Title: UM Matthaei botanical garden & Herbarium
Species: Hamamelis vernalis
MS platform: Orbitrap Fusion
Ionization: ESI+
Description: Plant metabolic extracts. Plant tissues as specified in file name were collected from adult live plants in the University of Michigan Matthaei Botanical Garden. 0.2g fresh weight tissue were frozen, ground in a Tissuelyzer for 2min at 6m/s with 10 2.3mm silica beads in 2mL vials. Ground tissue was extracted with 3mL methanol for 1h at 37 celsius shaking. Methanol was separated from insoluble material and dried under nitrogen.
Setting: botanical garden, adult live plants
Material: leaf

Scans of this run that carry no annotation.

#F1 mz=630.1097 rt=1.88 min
Masse 438.046 Int. 59
Masse 394.056 Int. 100
Masse 392.040 Int. 6
Masse 364.009 Int. 59
Masse 361.993 Int. 16
Masse 348.050 Int. 44
Masse 346.035 Int. 11
Masse 340.022 Int. 6
Masse 318.004 Int. 11
Masse 306.003 Int. 25
Masse 271.998 Int. 6
Masse 263.993 Int. 9
Masse 253.987 Int. 15
Masse 199.977 Int. 8

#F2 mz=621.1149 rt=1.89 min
Masse 429.051 Int. 100
Masse 383.046 Int. 33
Masse 365.035 Int. 2
Masse 341.035 Int. 2
Masse 323.024 Int. 32
Masse 315.019 Int. 5
Masse 297.008 Int. 14

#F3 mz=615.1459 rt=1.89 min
Masse 615.152 Int. 15
Masse 441.093 Int. 34
Masse 423.081 Int. 63
Masse 405.070 Int. 100
Masse 387.062 Int. 15
Masse 319.037 Int. 5
Masse 161.128 Int. 4
Masse 87.989 Int. 3
Masse 85.998 Int. 4
Masse 76.979 Int. 3

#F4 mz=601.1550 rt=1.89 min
Masse 409.093 Int. 100
Masse 391.083 Int. 7
Masse 373.072 Int. 4
Masse 363.086 Int. 23
Masse 361.070 Int. 6
Masse 345.078 Int. 14
Masse 333.820 Int. 3
Masse 333.781 Int. 8
Masse 303.066 Int. 10
Masse 277.050 Int. 10
Masse 235.039 Int. 5
Masse 211.259 Int. 3
Masse 135.119 Int. 3
Masse 82.924 Int. 4

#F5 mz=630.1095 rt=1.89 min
Masse 438.046 Int. 54
Masse 420.035 Int. 5
Masse 394.056 Int. 100
Masse 392.039 Int. 7
Masse 364.009 Int. 59
Masse 361.993 Int. 15
Masse 348.051 Int. 44
Masse 346.035 Int. 10
Masse 340.023 Int. 4
Masse 318.003 Int. 10
Masse 306.004 Int. 25
Masse 263.992 Int. 8
Masse 253.987 Int. 13
Masse 199.977 Int. 7

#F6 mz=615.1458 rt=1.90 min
Masse 534.953 Int. 4
Masse 511.077 Int. 4
Masse 486.110 Int. 4
Masse 441.093 Int. 34
Masse 423.081 Int. 59
Masse 405.124 Int. 6
Masse 405.070 Int. 100
Masse 387.061 Int. 16
Masse 168.105 Int. 4
Masse 135.027 Int. 4

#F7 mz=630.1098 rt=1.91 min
Masse 438.045 Int. 50
Masse 395.999 Int. 6
Masse 394.056 Int. 100
Masse 392.040 Int. 8
Masse 364.008 Int. 49
Masse 361.994 Int. 15
Masse 348.051 Int. 39
Masse 346.035 Int. 9
Masse 318.003 Int. 8
Masse 306.003 Int. 27
Masse 263.994 Int. 6
Masse 253.988 Int. 11
Masse 199.976 Int. 5
Masse 153.018 Int. 7

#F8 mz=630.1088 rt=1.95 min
Masse 438.045 Int. 54
Masse 394.056 Int. 100
Masse 392.039 Int. 7
Masse 376.045 Int. 5
Masse 364.009 Int. 58
Masse 361.994 Int. 17
Masse 348.050 Int. 48
Masse 346.034 Int. 10
Masse 318.004 Int. 6
Masse 306.004 Int. 23
Masse 253.988 Int. 15
Masse 214.891 Int. 5
Masse 199.977 Int. 6
Masse 94.888 Int. 4

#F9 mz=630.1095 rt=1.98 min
Masse 438.047 Int. 60
Masse 395.998 Int. 5
Masse 394.056 Int. 100
Masse 392.038 Int. 9
Masse 364.009 Int. 67
Masse 361.992 Int. 14
Masse 348.051 Int. 53
Masse 346.034 Int. 12
Masse 318.004 Int. 18
Masse 306.003 Int. 32
Masse 263.992 Int. 7
Masse 253.988 Int. 14
Masse 199.977 Int. 5
Masse 175.977 Int. 6

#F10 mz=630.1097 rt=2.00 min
Masse 438.046 Int. 56
Masse 394.107 Int. 5
Masse 394.056 Int. 100
Masse 392.041 Int. 8
Masse 364.008 Int. 54
Masse 361.994 Int. 16
Masse 348.050 Int. 44
Masse 346.033 Int. 11
Masse 318.003 Int. 9
Masse 306.003 Int. 23
Masse 271.998 Int. 6
Masse 263.994 Int. 6
Masse 253.986 Int. 16
Masse 199.977 Int. 6

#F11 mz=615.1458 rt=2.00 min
Masse 615.143 Int. 4
Masse 441.093 Int. 34
Masse 423.081 Int. 76
Masse 405.070 Int. 100
Masse 391.170 Int. 3
Masse 387.060 Int. 15
Masse 373.040 Int. 3
Masse 345.049 Int. 4
Masse 337.046 Int. 4
Masse 319.034 Int. 6
Masse 249.027 Int. 4
Masse 221.120 Int. 3
Masse 158.910 Int. 3
Masse 77.874 Int. 3

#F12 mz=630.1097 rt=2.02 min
Masse 618.442 Int. 4
Masse 438.046 Int. 50
Masse 394.056 Int. 100
Masse 364.009 Int. 52
Masse 361.992 Int. 15
Masse 348.051 Int. 46
Masse 346.035 Int. 11
Masse 318.003 Int. 11
Masse 306.003 Int. 26
Masse 303.117 Int. 4
Masse 263.993 Int. 6
Masse 253.987 Int. 11
Masse 229.987 Int. 5
Masse 199.977 Int. 9

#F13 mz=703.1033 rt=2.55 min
Masse 541.051 Int. 11
Masse 420.921 Int. 7
Masse 407.051 Int. 3
Masse 389.039 Int. 100
Masse 380.335 Int. 4
Masse 371.028 Int. 40
Masse 363.064 Int. 7
Masse 353.018 Int. 5
Masse 333.681 Int. 10
Masse 314.389 Int. 3
Masse 237.029 Int. 19
Masse 219.018 Int. 26
Masse 201.007 Int. 7
Masse 161.013 Int. 5

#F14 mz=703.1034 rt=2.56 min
Masse 670.432 Int. 5
Masse 600.400 Int. 5
Masse 541.051 Int. 9
Masse 420.977 Int. 6
Masse 403.268 Int. 4
Masse 389.039 Int. 100
Masse 371.029 Int. 50
Masse 333.705 Int. 15
Masse 333.664 Int. 4
Masse 271.008 Int. 5
Masse 237.028 Int. 17
Masse 219.018 Int. 18
Masse 161.013 Int. 4
Masse 82.939 Int. 5

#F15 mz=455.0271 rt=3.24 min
Masse 409.021 Int. 17
Masse 373.000 Int. 7
Masse 363.014 Int. 10
Masse 333.738 Int. 8
Masse 333.705 Int. 8
Masse 330.991 Int. 15
Masse 326.995 Int. 5
Masse 302.997 Int. 10
Masse 293.030 Int. 6
Masse 276.976 Int. 18
Masse 234.971 Int. 6
Masse 183.888 Int. 5
Masse 164.043 Int. 16
Masse 163.039 Int. 100

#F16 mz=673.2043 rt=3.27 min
Masse 673.202 Int. 14
Masse 655.192 Int. 8
Masse 551.205 Int. 3
Masse 499.149 Int. 14
Masse 481.135 Int. 7
Masse 429.106 Int. 3
Masse 337.117 Int. 100
Masse 335.077 Int. 7
Masse 319.106 Int. 93
Masse 237.027 Int. 4
Masse 219.018 Int. 6
Masse 163.039 Int. 12
Masse 139.039 Int. 8
Masse 95.050 Int. 3

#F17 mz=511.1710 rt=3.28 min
Masse 511.173 Int. 8
Masse 493.161 Int. 12
Masse 337.117 Int. 100
Masse 333.746 Int. 3
Masse 333.712 Int. 4
Masse 319.107 Int. 78
Masse 284.891 Int. 2
Masse 237.027 Int. 3
Masse 219.017 Int. 4
Masse 163.039 Int. 2
Masse 158.997 Int. 3

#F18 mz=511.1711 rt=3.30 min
Masse 511.177 Int. 8
Masse 493.160 Int. 13
Masse 337.117 Int. 100
Masse 319.107 Int. 82
Masse 237.028 Int. 4
Masse 219.018 Int. 5
Masse 217.075 Int. 2
Masse 163.039 Int. 4
Masse 158.997 Int. 4

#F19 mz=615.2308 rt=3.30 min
Masse 364.995 Int. 7
Masse 335.079 Int. 100
Masse 333.764 Int. 6
Masse 333.726 Int. 15
Masse 333.691 Int. 10
Masse 269.046 Int. 10
Masse 241.886 Int. 5
Masse 234.991 Int. 6
Masse 233.047 Int. 9
Masse 163.038 Int. 7
Masse 82.929 Int. 5
Masse 67.084 Int. 4

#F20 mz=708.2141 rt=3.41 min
Masse 670.356 Int. 3
Masse 481.115 Int. 4
Masse 429.099 Int. 4
Masse 333.741 Int. 4
Masse 333.709 Int. 5
Masse 330.256 Int. 3
Masse 325.071 Int. 9
Masse 319.084 Int. 3
Masse 297.074 Int. 16
Masse 163.039 Int. 100
Masse 157.050 Int. 4
Masse 139.039 Int. 11
Masse 111.044 Int. 10
Masse 82.927 Int. 3

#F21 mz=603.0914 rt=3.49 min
Masse 580.077 Int. 9
Masse 521.038 Int. 51
Masse 503.030 Int. 12
Masse 455.005 Int. 18
Masse 443.010 Int. 8
Masse 419.007 Int. 22
Masse 418.023 Int. 38
Masse 400.012 Int. 100
Masse 395.004 Int. 31
Masse 376.994 Int. 24
Masse 358.985 Int. 25
Masse 333.736 Int. 11
Masse 333.702 Int. 6
Masse 258.006 Int. 8

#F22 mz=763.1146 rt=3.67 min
Masse 746.395 Int. 10
Masse 670.345 Int. 11
Masse 427.032 Int. 10
Masse 409.022 Int. 100
Masse 391.011 Int. 31
Masse 378.990 Int. 48
Masse 363.016 Int. 21
Masse 345.008 Int. 10
Masse 333.741 Int. 12
Masse 330.989 Int. 19
Masse 302.995 Int. 13
Masse 287.056 Int. 14
Masse 163.039 Int. 69
Masse 153.018 Int. 17

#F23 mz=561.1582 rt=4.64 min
Masse 561.155 Int. 100
Masse 517.167 Int. 5
Masse 453.101 Int. 17
Masse 399.153 Int. 2
Masse 381.116 Int. 8
Masse 335.095 Int. 5
Masse 321.058 Int. 7
Masse 317.085 Int. 71
Masse 267.063 Int. 4
Masse 249.052 Int. 8
Masse 185.043 Int. 3

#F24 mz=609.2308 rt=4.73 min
Masse 609.232 Int. 35
Masse 469.661 Int. 2
Masse 458.830 Int. 2
Masse 383.102 Int. 2
Masse 355.115 Int. 100
Masse 333.829 Int. 4
Masse 333.797 Int. 3
Masse 324.096 Int. 11
Masse 303.049 Int. 3
Masse 277.104 Int. 12
Masse 197.772 Int. 2
Masse 176.045 Int. 5

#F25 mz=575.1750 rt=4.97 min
Masse 575.174 Int. 100
Masse 559.537 Int. 1
Masse 467.114 Int. 2
Masse 465.032 Int. 2
Masse 431.418 Int. 1
Masse 413.250 Int. 10
Masse 347.095 Int. 64
Masse 329.083 Int. 4
Masse 185.042 Int. 2
Masse 73.948 Int. 1

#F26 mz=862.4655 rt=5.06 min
Masse 440.253 Int. 68
Masse 295.102 Int. 100
Masse 277.092 Int. 19
Masse 273.170 Int. 16
Masse 259.081 Int. 95
Masse 243.159 Int. 27
Masse 241.071 Int. 41
Masse 225.148 Int. 19
Masse 223.060 Int. 27
Masse 217.071 Int. 14
Masse 163.060 Int. 41
Masse 145.050 Int. 78
Masse 133.050 Int. 39
Masse 127.039 Int. 35

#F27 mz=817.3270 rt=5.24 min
Masse 817.326 Int. 100
Masse 655.276 Int. 28
Masse 605.221 Int. 8
Masse 589.229 Int. 18
Masse 575.212 Int. 11
Masse 444.175 Int. 11
Masse 443.168 Int. 12
Masse 395.131 Int. 9
Masse 379.137 Int. 13
Masse 365.124 Int. 6
Masse 333.870 Int. 6
Masse 333.835 Int. 7
Masse 234.084 Int. 6
Masse 233.079 Int. 10

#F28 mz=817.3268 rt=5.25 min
Masse 817.326 Int. 100
Masse 655.271 Int. 25
Masse 605.219 Int. 6
Masse 589.226 Int. 15
Masse 575.209 Int. 5
Masse 444.176 Int. 7
Masse 443.168 Int. 16
Masse 427.173 Int. 4
Masse 413.160 Int. 4
Masse 395.130 Int. 7
Masse 379.137 Int. 11
Masse 365.121 Int. 6
Masse 247.095 Int. 3
Masse 233.079 Int. 6

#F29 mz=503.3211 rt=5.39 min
Masse 503.318 Int. 100
Masse 333.908 Int. 15
Masse 333.869 Int. 12
Masse 276.148 Int. 6
Masse 186.834 Int. 6
Masse 123.117 Int. 6
Masse 90.067 Int. 6
Masse 81.071 Int. 6
Masse 71.091 Int. 5

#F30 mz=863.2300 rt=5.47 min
Masse 746.432 Int. 8
Masse 451.092 Int. 21
Masse 425.112 Int. 69
Masse 407.101 Int. 36
Masse 383.101 Int. 100
Masse 365.091 Int. 35
Masse 347.081 Int. 11
Masse 333.911 Int. 10
Masse 281.070 Int. 9
Masse 263.059 Int. 7
Masse 261.029 Int. 20
Masse 243.018 Int. 10
Masse 237.029 Int. 11
Masse 219.018 Int. 10

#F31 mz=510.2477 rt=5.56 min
Masse 492.236 Int. 16
Masse 474.223 Int. 9
Masse 431.184 Int. 35
Masse 397.252 Int. 4
Masse 351.256 Int. 6
Masse 351.217 Int. 67
Masse 320.223 Int. 6
Masse 295.191 Int. 13
Masse 290.885 Int. 4
Masse 290.222 Int. 4
Masse 277.180 Int. 100
Masse 249.185 Int. 6
Masse 137.060 Int. 7
Masse 62.061 Int. 5

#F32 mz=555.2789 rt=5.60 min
Masse 555.274 Int. 100
Masse 393.232 Int. 9
Masse 313.749 Int. 12
Masse 312.298 Int. 9
Masse 301.028 Int. 9
Masse 294.287 Int. 17
Masse 175.831 Int. 7
Masse 151.148 Int. 7
Masse 149.133 Int. 7
Masse 119.887 Int. 7
Masse 109.101 Int. 9
Masse 81.070 Int. 11
Masse 74.105 Int. 6
Masse 61.935 Int. 7

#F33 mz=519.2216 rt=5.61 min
Masse 519.220 Int. 100
Masse 299.062 Int. 4
Masse 267.085 Int. 3
Masse 266.076 Int. 16
Masse 205.047 Int. 20
Masse 203.067 Int. 1

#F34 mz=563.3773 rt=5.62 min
Masse 414.201 Int. 7
Masse 401.233 Int. 14
Masse 383.224 Int. 26
Masse 365.214 Int. 15
Masse 364.418 Int. 6
Masse 353.213 Int. 15
Masse 335.203 Int. 30
Masse 329.194 Int. 16
Masse 283.151 Int. 31
Masse 253.141 Int. 79
Masse 223.131 Int. 54
Masse 207.099 Int. 90
Masse 193.120 Int. 19
Masse 177.088 Int. 100

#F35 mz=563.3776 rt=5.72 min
Masse 493.743 Int. 5
Masse 404.062 Int. 8
Masse 333.927 Int. 13
Masse 333.887 Int. 12
Masse 329.195 Int. 8
Masse 283.152 Int. 19
Masse 253.141 Int. 72
Masse 223.130 Int. 57
Masse 207.099 Int. 100
Masse 193.120 Int. 16
Masse 177.089 Int. 90
Masse 141.118 Int. 5
Masse 124.869 Int. 5

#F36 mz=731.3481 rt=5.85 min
Masse 731.346 Int. 100
Masse 633.275 Int. 19
Masse 569.289 Int. 8
Masse 557.747 Int. 3
Masse 459.186 Int. 3
Masse 334.080 Int. 3
Masse 333.954 Int. 3
Masse 333.885 Int. 11
Masse 267.129 Int. 3
Masse 259.993 Int. 3

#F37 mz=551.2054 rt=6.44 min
Masse 359.142 Int. 6
Masse 347.142 Int. 3
Masse 334.050 Int. 5
Masse 334.012 Int. 2
Masse 303.052 Int. 9
Masse 227.083 Int. 100
Masse 191.107 Int. 6
Masse 175.060 Int. 2
Masse 173.096 Int. 22
Masse 161.096 Int. 16
Masse 135.081 Int. 22
Masse 111.044 Int. 3
Masse 82.928 Int. 2

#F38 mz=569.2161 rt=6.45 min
Masse 548.136 Int. 4
Masse 394.696 Int. 4
Masse 359.142 Int. 7
Masse 334.100 Int. 5
Masse 334.038 Int. 11
Masse 290.198 Int. 4
Masse 227.084 Int. 100
Masse 214.264 Int. 4
Masse 209.116 Int. 4
Masse 191.105 Int. 4
Masse 173.096 Int. 16
Masse 161.096 Int. 11
Masse 135.081 Int. 15
Masse 54.892 Int. 3

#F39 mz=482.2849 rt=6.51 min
Masse 482.284 Int. 41
Masse 408.211 Int. 73
Masse 353.241 Int. 3
Masse 334.138 Int. 39
Masse 334.055 Int. 10
Masse 290.147 Int. 100
Masse 254.075 Int. 98
Masse 237.049 Int. 3
Masse 236.064 Int. 10
Masse 221.053 Int. 5
Masse 209.054 Int. 4
Masse 155.143 Int. 5
Masse 152.033 Int. 5
Masse 99.081 Int. 6

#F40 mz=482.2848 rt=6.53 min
Masse 482.285 Int. 54
Masse 421.401 Int. 6
Masse 408.211 Int. 73
Masse 334.136 Int. 30
Masse 334.062 Int. 17
Masse 334.024 Int. 7
Masse 333.257 Int. 5
Masse 319.204 Int. 4
Masse 290.147 Int. 83
Masse 271.307 Int. 5
Masse 254.075 Int. 100
Masse 236.064 Int. 12
Masse 155.143 Int. 6
Masse 99.081 Int. 5

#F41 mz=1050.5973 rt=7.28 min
Masse 1042.138 Int. 3
Masse 769.635 Int. 3
Masse 747.541 Int. 4
Masse 708.370 Int. 6
Masse 529.512 Int. 2
Masse 491.298 Int. 2
Masse 477.286 Int. 6
Masse 459.274 Int. 24
Masse 267.159 Int. 38
Masse 232.093 Int. 100
Masse 199.071 Int. 4
Masse 193.123 Int. 2
Masse 169.061 Int. 3
Masse 130.050 Int. 13

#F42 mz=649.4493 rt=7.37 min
Masse 421.297 Int. 3
Masse 369.229 Int. 4
Masse 334.006 Int. 4
Masse 333.973 Int. 3
Masse 299.183 Int. 9
Masse 297.168 Int. 3
Masse 283.152 Int. 5
Masse 269.172 Int. 7
Masse 253.141 Int. 68
Masse 223.130 Int. 100
Masse 207.099 Int. 56
Masse 193.119 Int. 30
Masse 177.088 Int. 91
Masse 82.917 Int. 3

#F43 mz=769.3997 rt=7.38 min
Masse 769.398 Int. 83
Masse 746.253 Int. 7
Masse 695.323 Int. 9
Masse 627.484 Int. 5
Masse 577.279 Int. 5
Masse 565.548 Int. 5
Masse 550.741 Int. 4
Masse 543.278 Int. 11
Masse 467.192 Int. 11
Masse 333.997 Int. 6
Masse 305.687 Int. 5
Masse 166.197 Int. 4
Masse 163.039 Int. 100
Masse 135.081 Int. 5

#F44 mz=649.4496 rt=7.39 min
Masse 369.225 Int. 5
Masse 339.214 Int. 3
Masse 299.183 Int. 11
Masse 297.167 Int. 2
Masse 283.152 Int. 3
Masse 269.172 Int. 8
Masse 253.141 Int. 66
Masse 223.130 Int. 100
Masse 207.099 Int. 53
Masse 193.120 Int. 33
Masse 177.088 Int. 88
Masse 131.107 Int. 6
Masse 59.050 Int. 4

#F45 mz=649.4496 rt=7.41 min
Masse 369.225 Int. 4
Masse 339.214 Int. 2
Masse 299.183 Int. 10
Masse 283.152 Int. 5
Masse 269.172 Int. 10
Masse 253.141 Int. 63
Masse 223.130 Int. 100
Masse 207.099 Int. 48
Masse 193.120 Int. 35
Masse 177.088 Int. 89
Masse 131.107 Int. 5
Masse 59.050 Int. 5

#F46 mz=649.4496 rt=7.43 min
Masse 369.224 Int. 4
Masse 299.183 Int. 10
Masse 283.152 Int. 4
Masse 269.172 Int. 10
Masse 253.141 Int. 64
Masse 251.126 Int. 2
Masse 223.130 Int. 100
Masse 207.099 Int. 53
Masse 193.120 Int. 34
Masse 177.088 Int. 96
Masse 131.107 Int. 5
Masse 59.050 Int. 4

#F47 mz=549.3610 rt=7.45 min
Masse 315.178 Int. 15
Masse 283.152 Int. 14
Masse 269.136 Int. 15
Masse 265.181 Int. 9
Masse 253.141 Int. 93
Masse 239.125 Int. 24
Masse 223.130 Int. 52
Masse 209.115 Int. 13
Masse 207.099 Int. 100
Masse 193.120 Int. 10
Masse 179.104 Int. 8
Masse 177.088 Int. 97
Masse 163.073 Int. 37
Masse 135.081 Int. 12

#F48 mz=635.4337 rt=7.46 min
Masse 369.225 Int. 4
Masse 285.167 Int. 5
Masse 255.156 Int. 6
Masse 253.141 Int. 37
Masse 239.125 Int. 19
Masse 223.130 Int. 83
Masse 209.114 Int. 8
Masse 207.099 Int. 40
Masse 193.120 Int. 31
Masse 179.104 Int. 32
Masse 177.088 Int. 100
Masse 163.073 Int. 21
Masse 131.107 Int. 7
Masse 59.050 Int. 5

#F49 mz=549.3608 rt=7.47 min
Masse 369.224 Int. 5
Masse 315.178 Int. 15
Masse 283.151 Int. 14
Masse 269.136 Int. 15
Masse 253.141 Int. 88
Masse 239.125 Int. 22
Masse 223.130 Int. 46
Masse 209.115 Int. 10
Masse 207.099 Int. 100
Masse 193.120 Int. 10
Masse 179.104 Int. 11
Masse 177.088 Int. 100
Masse 163.073 Int. 36
Masse 131.107 Int. 6

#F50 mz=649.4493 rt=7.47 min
Masse 369.224 Int. 5
Masse 339.213 Int. 2
Masse 299.183 Int. 10
Masse 283.152 Int. 4
Masse 269.172 Int. 9
Masse 253.141 Int. 66
Masse 251.125 Int. 2
Masse 223.130 Int. 100
Masse 207.099 Int. 50
Masse 193.120 Int. 36
Masse 177.088 Int. 88
Masse 131.107 Int. 6
Masse 59.050 Int. 4

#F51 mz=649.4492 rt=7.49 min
Masse 369.225 Int. 5
Masse 339.214 Int. 2
Masse 299.183 Int. 10
Masse 297.167 Int. 2
Masse 283.151 Int. 4
Masse 269.172 Int. 8
Masse 253.141 Int. 64
Masse 251.126 Int. 3
Masse 223.130 Int. 100
Masse 207.099 Int. 53
Masse 193.120 Int. 35
Masse 177.088 Int. 88
Masse 131.107 Int. 5
Masse 59.050 Int. 4

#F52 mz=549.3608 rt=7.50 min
Masse 369.225 Int. 7
Masse 315.178 Int. 13
Masse 283.151 Int. 14
Masse 269.136 Int. 17
Masse 253.141 Int. 88
Masse 239.125 Int. 26
Masse 223.130 Int. 50
Masse 209.115 Int. 11
Masse 207.099 Int. 100
Masse 193.120 Int. 12
Masse 179.104 Int. 10
Masse 177.088 Int. 100
Masse 163.073 Int. 37
Masse 131.107 Int. 5

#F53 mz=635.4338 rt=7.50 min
Masse 369.222 Int. 5
Masse 285.167 Int. 4
Masse 269.136 Int. 4
Masse 255.157 Int. 5
Masse 253.141 Int. 35
Masse 239.125 Int. 16
Masse 223.130 Int. 78
Masse 209.115 Int. 9
Masse 207.099 Int. 43
Masse 193.120 Int. 31
Masse 179.104 Int. 29
Masse 177.088 Int. 100
Masse 163.073 Int. 22
Masse 131.107 Int. 5

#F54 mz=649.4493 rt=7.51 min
Masse 369.224 Int. 4
Masse 339.211 Int. 2
Masse 299.183 Int. 9
Masse 297.169 Int. 2
Masse 283.152 Int. 4
Masse 269.172 Int. 9
Masse 253.141 Int. 60
Masse 251.126 Int. 2
Masse 223.130 Int. 100
Masse 207.099 Int. 55
Masse 193.120 Int. 35
Masse 177.088 Int. 97
Masse 131.107 Int. 5
Masse 59.050 Int. 4

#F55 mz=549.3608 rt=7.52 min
Masse 369.224 Int. 6
Masse 315.178 Int. 13
Masse 283.151 Int. 13
Masse 269.136 Int. 18
Masse 253.141 Int. 81
Masse 251.125 Int. 4
Masse 239.125 Int. 24
Masse 223.130 Int. 49
Masse 209.115 Int. 12
Masse 207.099 Int. 100
Masse 193.120 Int. 11
Masse 179.104 Int. 10
Masse 177.088 Int. 100
Masse 163.073 Int. 38

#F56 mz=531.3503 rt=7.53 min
Masse 299.183 Int. 2
Masse 253.141 Int. 30
Masse 223.130 Int. 46
Masse 207.099 Int. 40
Masse 193.120 Int. 23
Masse 177.088 Int. 100
Masse 131.107 Int. 4
Masse 59.050 Int. 4

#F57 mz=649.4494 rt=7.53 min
Masse 369.225 Int. 6
Masse 299.183 Int. 7
Masse 297.168 Int. 2
Masse 283.151 Int. 3
Masse 269.172 Int. 7
Masse 267.157 Int. 2
Masse 253.141 Int. 57
Masse 251.125 Int. 3
Masse 223.130 Int. 100
Masse 207.099 Int. 55
Masse 193.120 Int. 35
Masse 177.088 Int. 99
Masse 131.107 Int. 5
Masse 59.050 Int. 4

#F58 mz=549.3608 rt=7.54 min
Masse 369.227 Int. 5
Masse 315.177 Int. 12
Masse 283.151 Int. 10
Masse 269.136 Int. 17
Masse 253.141 Int. 72
Masse 239.125 Int. 24
Masse 223.130 Int. 46
Masse 209.115 Int. 10
Masse 207.099 Int. 91
Masse 193.120 Int. 10
Masse 179.104 Int. 13
Masse 177.088 Int. 100
Masse 163.073 Int. 33
Masse 131.107 Int. 5

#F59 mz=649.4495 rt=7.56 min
Masse 369.224 Int. 4
Masse 299.182 Int. 6
Masse 297.168 Int. 2
Masse 283.150 Int. 3
Masse 269.172 Int. 8
Masse 253.141 Int. 55
Masse 251.125 Int. 2
Masse 223.130 Int. 94
Masse 207.099 Int. 57
Masse 193.120 Int. 35
Masse 177.088 Int. 100
Masse 131.107 Int. 5
Masse 59.050 Int. 4

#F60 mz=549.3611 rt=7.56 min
Masse 315.178 Int. 10
Masse 283.152 Int. 10
Masse 269.135 Int. 24
Masse 253.141 Int. 71
Masse 239.125 Int. 27
Masse 223.130 Int. 50
Masse 209.115 Int. 12
Masse 207.099 Int. 99
Masse 193.119 Int. 11
Masse 179.104 Int. 11
Masse 177.088 Int. 100
Masse 163.073 Int. 37
Masse 135.081 Int. 8
Masse 59.050 Int. 6

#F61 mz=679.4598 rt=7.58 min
Masse 369.225 Int. 5
Masse 339.216 Int. 6
Masse 299.183 Int. 16
Masse 297.167 Int. 3
Masse 295.060 Int. 10
Masse 283.151 Int. 6
Masse 269.172 Int. 11
Masse 253.141 Int. 73
Masse 251.126 Int. 3
Masse 223.130 Int. 100
Masse 207.099 Int. 49
Masse 193.120 Int. 29
Masse 177.088 Int. 93
Masse 131.107 Int. 5

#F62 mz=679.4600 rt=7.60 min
Masse 369.224 Int. 6
Masse 339.214 Int. 5
Masse 299.183 Int. 14
Masse 295.061 Int. 3
Masse 283.151 Int. 5
Masse 269.172 Int. 12
Masse 253.141 Int. 74
Masse 251.126 Int. 2
Masse 223.130 Int. 100
Masse 207.099 Int. 51
Masse 193.120 Int. 30
Masse 177.088 Int. 90
Masse 131.107 Int. 5
Masse 59.050 Int. 3

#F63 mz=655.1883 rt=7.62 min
Masse 655.187 Int. 70
Masse 627.197 Int. 3
Masse 626.149 Int. 9
Masse 623.159 Int. 4
Masse 596.170 Int. 2
Masse 595.168 Int. 100
Masse 554.165 Int. 2
Masse 523.143 Int. 3
Masse 522.135 Int. 23
Masse 521.131 Int. 5
Masse 495.153 Int. 4

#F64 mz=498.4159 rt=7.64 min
Masse 475.400 Int. 35
Masse 457.389 Int. 3
Masse 407.301 Int. 3
Masse 391.306 Int. 22
Masse 262.130 Int. 2
Masse 239.113 Int. 39
Masse 223.118 Int. 15
Masse 221.102 Int. 7
Masse 194.030 Int. 5
Masse 171.014 Int. 100
Masse 155.019 Int. 19
Masse 153.003 Int. 18
Masse 137.009 Int. 3

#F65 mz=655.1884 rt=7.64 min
Masse 655.187 Int. 67
Masse 627.196 Int. 5
Masse 626.149 Int. 8
Masse 623.154 Int. 2
Masse 595.168 Int. 100
Masse 523.144 Int. 2
Masse 522.135 Int. 21
Masse 521.134 Int. 2
Masse 495.153 Int. 6

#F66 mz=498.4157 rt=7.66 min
Masse 475.400 Int. 32
Masse 457.389 Int. 3
Masse 407.300 Int. 3
Masse 391.306 Int. 19
Masse 239.113 Int. 35
Masse 223.118 Int. 14
Masse 221.102 Int. 7
Masse 194.030 Int. 5
Masse 171.014 Int. 100
Masse 155.019 Int. 17
Masse 153.003 Int. 17
Masse 137.008 Int. 3

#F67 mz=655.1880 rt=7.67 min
Masse 655.187 Int. 64
Masse 627.195 Int. 3
Masse 626.152 Int. 9
Masse 623.160 Int. 3
Masse 596.171 Int. 4
Masse 595.169 Int. 100
Masse 554.161 Int. 3
Masse 523.144 Int. 2
Masse 522.135 Int. 25
Masse 521.134 Int. 3
Masse 495.151 Int. 4
Masse 171.015 Int. 2

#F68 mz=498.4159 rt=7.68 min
Masse 475.400 Int. 33
Masse 457.387 Int. 2
Masse 407.301 Int. 2
Masse 391.306 Int. 21
Masse 262.128 Int. 2
Masse 239.113 Int. 36
Masse 223.118 Int. 14
Masse 221.102 Int. 6
Masse 194.030 Int. 4
Masse 171.014 Int. 100
Masse 155.019 Int. 19
Masse 153.003 Int. 17
Masse 137.008 Int. 3

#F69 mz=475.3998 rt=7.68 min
Masse 475.400 Int. 63
Masse 391.306 Int. 26
Masse 281.138 Int. 14
Masse 239.113 Int. 42
Masse 234.112 Int. 6
Masse 223.117 Int. 16
Masse 221.103 Int. 6
Masse 194.030 Int. 6
Masse 191.107 Int. 7
Masse 171.014 Int. 100
Masse 155.019 Int. 16
Masse 153.003 Int. 20
Masse 135.081 Int. 16
Masse 118.050 Int. 8

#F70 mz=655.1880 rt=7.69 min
Masse 655.187 Int. 71
Masse 627.186 Int. 3
Masse 626.153 Int. 10
Masse 623.160 Int. 4
Masse 595.168 Int. 100
Masse 580.701 Int. 3
Masse 570.518 Int. 2
Masse 554.162 Int. 3
Masse 522.135 Int. 31
Masse 521.133 Int. 4
Masse 495.153 Int. 3
Masse 335.169 Int. 2
Masse 171.014 Int. 3
Masse 81.071 Int. 3

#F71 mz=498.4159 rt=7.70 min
Masse 475.400 Int. 30
Masse 457.388 Int. 2
Masse 407.301 Int. 2
Masse 391.306 Int. 17
Masse 239.113 Int. 35
Masse 223.118 Int. 13
Masse 221.102 Int. 7
Masse 194.030 Int. 4
Masse 171.014 Int. 100
Masse 155.019 Int. 18
Masse 153.003 Int. 18
Masse 137.008 Int. 3

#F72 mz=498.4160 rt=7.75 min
Masse 475.400 Int. 33
Masse 457.388 Int. 3
Masse 407.301 Int. 3
Masse 391.306 Int. 21
Masse 262.129 Int. 2
Masse 239.113 Int. 36
Masse 223.118 Int. 16
Masse 221.102 Int. 7
Masse 194.030 Int. 4
Masse 171.014 Int. 100
Masse 155.019 Int. 19
Masse 153.003 Int. 17
Masse 137.009 Int. 3

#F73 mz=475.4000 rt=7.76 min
Masse 475.400 Int. 61
Masse 461.469 Int. 3
Masse 457.389 Int. 4
Masse 391.306 Int. 25
Masse 239.113 Int. 37
Masse 223.118 Int. 16
Masse 221.102 Int. 8
Masse 194.031 Int. 4
Masse 191.107 Int. 5
Masse 189.025 Int. 3
Masse 171.014 Int. 100
Masse 155.019 Int. 17
Masse 153.003 Int. 15
Masse 135.081 Int. 12

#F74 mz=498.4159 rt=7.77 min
Masse 475.400 Int. 85
Masse 457.389 Int. 5
Masse 407.301 Int. 4
Masse 391.306 Int. 34
Masse 262.129 Int. 3
Masse 246.134 Int. 3
Masse 239.113 Int. 52
Masse 223.118 Int. 21
Masse 221.102 Int. 9
Masse 194.030 Int. 4
Masse 171.014 Int. 100
Masse 155.019 Int. 17
Masse 153.003 Int. 17
Masse 137.008 Int. 3

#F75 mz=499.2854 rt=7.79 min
Masse 499.285 Int. 100
Masse 476.402 Int. 37
Masse 392.308 Int. 18
Masse 391.305 Int. 6
Masse 240.114 Int. 17
Masse 239.113 Int. 26
Masse 224.120 Int. 7
Masse 223.118 Int. 9
Masse 172.014 Int. 32
Masse 171.014 Int. 79
Masse 156.019 Int. 6
Masse 155.019 Int. 15
Masse 154.003 Int. 5
Masse 153.003 Int. 15

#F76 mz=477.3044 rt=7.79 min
Masse 459.276 Int. 9
Masse 385.238 Int. 16
Masse 367.227 Int. 9
Masse 329.193 Int. 21
Masse 283.151 Int. 43
Masse 253.141 Int. 27
Masse 233.153 Int. 4
Masse 223.131 Int. 4
Masse 207.099 Int. 100
Masse 193.122 Int. 5
Masse 189.112 Int. 5
Masse 177.088 Int. 60
Masse 173.011 Int. 5
Masse 107.086 Int. 4

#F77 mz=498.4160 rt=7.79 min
Masse 475.400 Int. 34
Masse 457.388 Int. 2
Masse 407.301 Int. 3
Masse 391.306 Int. 20
Masse 262.129 Int. 2
Masse 246.134 Int. 2
Masse 239.113 Int. 36
Masse 223.118 Int. 15
Masse 221.103 Int. 7
Masse 194.030 Int. 5
Masse 171.014 Int. 100
Masse 155.019 Int. 17
Masse 153.003 Int. 17
Masse 137.008 Int. 3

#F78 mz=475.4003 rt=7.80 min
Masse 475.401 Int. 55
Masse 457.397 Int. 5
Masse 407.299 Int. 4
Masse 391.305 Int. 25
Masse 334.247 Int. 5
Masse 239.113 Int. 42
Masse 223.117 Int. 16
Masse 221.102 Int. 7
Masse 207.099 Int. 8
Masse 194.030 Int. 4
Masse 177.088 Int. 12
Masse 171.014 Int. 100
Masse 155.019 Int. 18
Masse 153.003 Int. 17

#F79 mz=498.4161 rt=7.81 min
Masse 475.400 Int. 32
Masse 457.388 Int. 3
Masse 407.300 Int. 2
Masse 391.306 Int. 20
Masse 239.113 Int. 36
Masse 223.118 Int. 16
Masse 221.103 Int. 7
Masse 194.030 Int. 5
Masse 171.014 Int. 100
Masse 155.019 Int. 19
Masse 153.003 Int. 16
Masse 137.009 Int. 3

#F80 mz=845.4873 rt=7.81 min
Masse 845.486 Int. 100
Masse 771.412 Int. 12
Masse 543.278 Int. 17
Masse 483.559 Int. 1
Masse 471.027 Int. 1
Masse 469.205 Int. 4
Masse 397.148 Int. 1
Masse 385.890 Int. 1
Masse 325.199 Int. 5
Masse 313.662 Int. 1
Masse 172.995 Int. 1
Masse 106.913 Int. 1

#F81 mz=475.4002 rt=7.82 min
Masse 475.400 Int. 55
Masse 391.306 Int. 30
Masse 283.152 Int. 10
Masse 253.141 Int. 39
Masse 239.113 Int. 40
Masse 223.116 Int. 17
Masse 221.103 Int. 7
Masse 207.099 Int. 56
Masse 194.030 Int. 7
Masse 177.088 Int. 84
Masse 171.014 Int. 100
Masse 155.019 Int. 22
Masse 153.003 Int. 18
Masse 137.009 Int. 5

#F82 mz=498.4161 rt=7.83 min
Masse 475.400 Int. 31
Masse 457.389 Int. 2
Masse 407.301 Int. 3
Masse 391.306 Int. 19
Masse 239.113 Int. 36
Masse 223.118 Int. 14
Masse 221.102 Int. 6
Masse 194.030 Int. 4
Masse 171.014 Int. 100
Masse 155.019 Int. 19
Masse 153.003 Int. 18
Masse 137.009 Int. 3

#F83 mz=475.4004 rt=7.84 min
Masse 475.400 Int. 57
Masse 407.302 Int. 3
Masse 401.187 Int. 3
Masse 391.307 Int. 21
Masse 383.222 Int. 3
Masse 239.113 Int. 46
Masse 223.117 Int. 18
Masse 221.103 Int. 6
Masse 207.099 Int. 4
Masse 194.030 Int. 6
Masse 177.089 Int. 7
Masse 171.014 Int. 100
Masse 155.019 Int. 20
Masse 153.004 Int. 18

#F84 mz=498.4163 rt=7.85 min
Masse 475.400 Int. 33
Masse 457.388 Int. 2
Masse 407.301 Int. 2
Masse 391.306 Int. 20
Masse 262.129 Int. 2
Masse 239.113 Int. 34
Masse 223.118 Int. 15
Masse 221.102 Int. 7
Masse 194.030 Int. 5
Masse 171.014 Int. 100
Masse 155.019 Int. 18
Masse 153.004 Int. 19
Masse 137.008 Int. 3

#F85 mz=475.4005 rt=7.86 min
Masse 475.399 Int. 65
Masse 457.388 Int. 4
Masse 407.299 Int. 4
Masse 391.306 Int. 26
Masse 331.130 Int. 3
Masse 239.113 Int. 41
Masse 223.117 Int. 19
Masse 221.103 Int. 9
Masse 194.030 Int. 4
Masse 177.088 Int. 4
Masse 171.014 Int. 100
Masse 155.019 Int. 24
Masse 153.003 Int. 15
Masse 95.086 Int. 3

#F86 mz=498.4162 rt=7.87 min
Masse 475.400 Int. 30
Masse 457.389 Int. 2
Masse 407.301 Int. 3
Masse 391.306 Int. 19
Masse 239.113 Int. 34
Masse 223.118 Int. 14
Masse 221.102 Int. 7
Masse 194.030 Int. 5
Masse 171.014 Int. 100
Masse 155.019 Int. 18
Masse 153.003 Int. 17
Masse 137.008 Int. 2

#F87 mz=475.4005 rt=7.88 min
Masse 475.399 Int. 61
Masse 457.391 Int. 5
Masse 431.242 Int. 5
Masse 403.225 Int. 5
Masse 391.306 Int. 24
Masse 334.246 Int. 4
Masse 326.035 Int. 2
Masse 239.113 Int. 45
Masse 223.117 Int. 20
Masse 221.103 Int. 8
Masse 194.030 Int. 5
Masse 171.014 Int. 100
Masse 155.019 Int. 20
Masse 153.004 Int. 21

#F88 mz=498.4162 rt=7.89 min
Masse 475.400 Int. 30
Masse 457.389 Int. 2
Masse 407.301 Int. 3
Masse 391.306 Int. 20
Masse 239.113 Int. 36
Masse 223.118 Int. 15
Masse 221.103 Int. 7
Masse 194.030 Int. 5
Masse 171.014 Int. 100
Masse 155.019 Int. 19
Masse 153.003 Int. 19
Masse 137.008 Int. 2

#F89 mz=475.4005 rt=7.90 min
Masse 475.398 Int. 58
Masse 457.389 Int. 4
Masse 403.226 Int. 17
Masse 391.306 Int. 29
Masse 325.180 Int. 4
Masse 239.113 Int. 45
Masse 223.118 Int. 16
Masse 221.102 Int. 7
Masse 207.099 Int. 12
Masse 194.030 Int. 4
Masse 177.088 Int. 9
Masse 171.014 Int. 100
Masse 155.019 Int. 24
Masse 153.003 Int. 22

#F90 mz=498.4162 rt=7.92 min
Masse 475.400 Int. 32
Masse 457.389 Int. 3
Masse 407.301 Int. 3
Masse 391.306 Int. 20
Masse 262.129 Int. 2
Masse 239.113 Int. 36
Masse 223.118 Int. 15
Masse 221.102 Int. 6
Masse 194.030 Int. 5
Masse 171.014 Int. 100
Masse 155.019 Int. 19
Masse 153.004 Int. 19
Masse 137.009 Int. 3

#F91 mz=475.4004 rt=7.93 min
Masse 475.400 Int. 53
Masse 457.389 Int. 7
Masse 414.321 Int. 3
Masse 407.300 Int. 4
Masse 391.305 Int. 30
Masse 239.113 Int. 40
Masse 223.118 Int. 17
Masse 221.103 Int. 6
Masse 207.099 Int. 6
Masse 194.030 Int. 4
Masse 177.088 Int. 6
Masse 171.014 Int. 100
Masse 155.019 Int. 18
Masse 153.003 Int. 18
